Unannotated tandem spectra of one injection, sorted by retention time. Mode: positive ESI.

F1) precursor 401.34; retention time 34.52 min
175.1118;6  189.1276;5  217.1586;5  257.1899;6  271.2062;7  329.2831;5  355.3351;7  365.3200;18  383.3310;79  401.3410;100

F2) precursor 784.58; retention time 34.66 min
184.0208;100  184.9634;7  424.3677;6  599.7240;11  643.7512;15  686.8589;6  724.7510;5  725.7424;17  766.7139;26  767.6684;6

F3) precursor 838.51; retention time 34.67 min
184.0732;100  204.0395;10  655.4875;10  679.4899;13  697.5018;59  707.3889;21  715.5099;11  750.4301;19  795.4781;32  838.5132;38

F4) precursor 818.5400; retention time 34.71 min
183.9869;13  393.4512;7  633.7389;13  677.6688;12  759.6862;26  766.7131;7  775.5756;13  782.7200;16  784.7761;24  800.7217;100

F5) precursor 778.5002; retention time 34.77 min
341.3817;23  396.2611;13  438.3266;16  494.4009;18  512.3896;33  637.6720;36  678.6066;15  680.6838;16  760.6612;100  761.6758;13

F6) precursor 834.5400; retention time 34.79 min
341.3949;36  649.6299;100  693.6978;56  747.6521;30  775.7297;35  782.7242;26  798.6691;24  800.7047;50  802.6688;40  816.7806;63

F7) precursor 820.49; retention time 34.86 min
183.9858;19  364.3332;39  635.7120;19  637.6360;12  679.6193;57  697.6884;25  761.6095;100  777.6194;73  784.6759;23  802.6918;99

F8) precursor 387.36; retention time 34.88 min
85.0459;14  193.1840;7  207.1745;16  219.2230;17  221.1961;12  233.2401;19  275.2262;14  287.3080;30  327.1521;8  369.3868;100

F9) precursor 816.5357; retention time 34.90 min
105.0696;6  129.0546;5  149.0959;5  184.0732;100  185.0768;6  189.1275;6  294.3154;26  299.2003;9  373.2374;11  392.2924;15

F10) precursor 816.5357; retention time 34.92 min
184.0865;11  307.1879;12  392.3491;41  407.3118;11  548.4384;11  675.6423;27  764.7510;18  780.6988;22  782.6508;88  798.6674;100

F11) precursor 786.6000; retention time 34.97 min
184.0122;46  184.9585;3  601.6447;100  645.7032;9  727.7737;2  728.6898;1  744.6054;1  750.7124;1  768.6210;13  769.5433;2

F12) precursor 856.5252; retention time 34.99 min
341.4211;30  671.6830;20  697.6353;43  715.6237;41  796.7629;19  797.7462;24  813.6759;27  820.7473;28  822.7206;29  838.5896;100

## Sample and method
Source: Papio anubis
Acquired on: LTQ Orbitrap Velos (Thermo Scientific)
Material: fetal cardiac tissue
Title: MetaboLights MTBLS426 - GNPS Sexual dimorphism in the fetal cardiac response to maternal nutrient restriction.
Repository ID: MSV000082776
